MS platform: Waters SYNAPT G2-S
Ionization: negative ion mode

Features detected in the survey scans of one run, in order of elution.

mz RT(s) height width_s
626.788 798 9.7e2 28
129.976 798 9.5e2 53
325.183 798 8.5e2 41
668.763 798 7.9e2 20
570.826 798 7.6e2 15
280.907 798 7.2e2 32
738.751 798 6.2e2 23
798.798 798 5.9e2 12
820.711 798 5.8e2 15
621.846 798 5.7e2 23
780.733 798 5.2e2 35
128.959 798 5.1e2 107
815.768 798 4.5e2 20
528.849 798 4.5e2 15
822.711 798 3.6e2 40
350.892 798 2.9e2 20
309.173 802 2.4e3 20
458.864 802 1.1e3 23
612.810 802 7.9e2 17
544.822 802 5.7e2 20
836.682 802 2.8e2 20
425.256 806 5.1e2 20
132.868 810 1.8e3 16
150.915 810 1.4e3 40
136.863 810 1.1e3 23
240.910 810 5.7e2 44
191.919 810 4.7e2 20
129.936 810 4.5e2 12
186.934 810 3.7e2 16
118.966 810 3.2e2 31
136.892 815 1.9e3 40
125.873 815 1.5e3 16
200.880 815 1.5e3 13
164.927 815 8.7e2 16
184.877 815 7.0e2 16
238.077 818 1.5e3 20
168.989 818 1.1e3 20
245.066 818 8.4e2 20
149.994 818 7.3e2 16
173.871 818 7.0e2 28
336.856 818 3.2e2 25
246.073 823 1.8e3 20
194.905 823 1.4e3 40
326.902 823 5.1e2 40
394.889 823 4.8e2 31
206.972 823 3.9e2 43
339.826 823 3.7e2 36
215.866 823 2.5e2 24
307.855 826 1.4e3 23
263.864 826 7.8e2 33
323.853 826 6.8e2 39
135.902 826 6.5e2 36
427.855 826 6.5e2 23
391.840 826 6.0e2 24
217.860 826 5.6e2 28
443.828 826 5.6e2 48
482.807 826 5.2e2 20
392.779 826 4.8e2 48
191.935 826 4.3e2 20
258.914 826 3.9e2 31
274.859 826 1.9e2 33
610.766 826 1.7e2 39
592.725 826 1.7e2 28
262.857 830 1.6e3 36
240.905 830 1.2e3 44
350.857 830 7.8e2 31
359.869 830 6.0e2 44
459.827 830 5.3e2 20
618.785 830 4.7e2 20
550.797 830 4.6e2 15
395.778 830 4.0e2 35
152.923 830 3.8e2 43
475.804 830 3.1e2 48
178.949 830 2.9e2 31
563.725 830 2.9e2 28
445.830 830 2.4e2 20
264.871 830 2.2e2 67
203.904 830 1.9e2 43
564.766 830 1.7e2 20
424.816 834 1.8e3 48
488.826 834 1.0e3 31
492.803 834 9.6e2 43
278.852 834 7.6e2 36
495.735 834 5.1e2 31
531.753 834 4.3e2 36
426.797 834 3.0e2 36
557.816 834 2.7e2 20
342.822 834 2.5e2 36
514.888 834 2.1e2 56
137.899 834 2.1e2 23
514.783 834 1.9e2 44
508.768 834 1.8e2 31
356.829 838 2.3e3 39
294.829 838 9.0e2 24
117.936 838 6.8e2 56
143.935 838 6.6e2 36
229.874 838 6.5e2 28
478.770 838 4.2e2 28
190.873 838 3.8e2 28
418.843 838 3.4e2 43
279.856 838 3.0e2 36
308.859 838 2.8e2 48
644.740 838 2.6e2 56
388.802 838 2.5e2 51
495.844 838 2.3e2 44
660.710 838 2.0e2 48
490.807 838 2.0e2 36
524.741 838 1.8e2 36
500.780 838 1.7e2 48
348.793 838 1.6e2 28
452.812 838 1.5e2 36
331.839 838 1.4e2 44
163.941 843 6.8e2 48
166.910 843 5.3e2 56
218.868 843 4.3e2 44
439.885 843 4.2e2 35
197.902 843 3.8e2 36
560.789 843 3.6e2 28
245.873 843 3.1e2 16
379.819 843 3.1e2 36
605.752 843 2.6e2 31
248.899 843 2.4e2 24
428.792 846 6.4e2 35
146.932 846 4.5e2 33
595.696 846 4.3e2 24
582.769 846 4.1e2 33
496.779 846 4.0e2 28
354.832 846 3.8e2 28
463.766 846 3.4e2 36
199.942 846 3.3e2 31
422.819 846 3.2e2 23
261.889 846 2.8e2 20
330.872 846 2.0e2 28
507.872 846 2.0e2 41
410.783 846 1.8e2 43
153.921 846 1.7e2 36
307.888 851 3.3e2 36
423.814 851 2.0e2 16
448.785 851 1.8e2 20
476.836 851 1.8e2 52
469.818 851 1.8e2 72
574.759 854 3.9e2 23
168.918 854 1.7e2 52
196.913 858 4.9e2 48
245.878 858 2.5e2 23
565.805 858 2.3e2 56
385.868 862 3.5e2 59
776.639 862 1.6e2 28
248.903 866 3.0e2 28
444.866 866 2.4e2 28
718.742 866 2.0e2 36
196.919 866 1.6e2 32
379.857 866 1.4e2 39
241.884 870 6.6e2 56
699.701 870 1.5e2 39
435.850 874 1.7e2 31
679.795 874 1.5e2 28
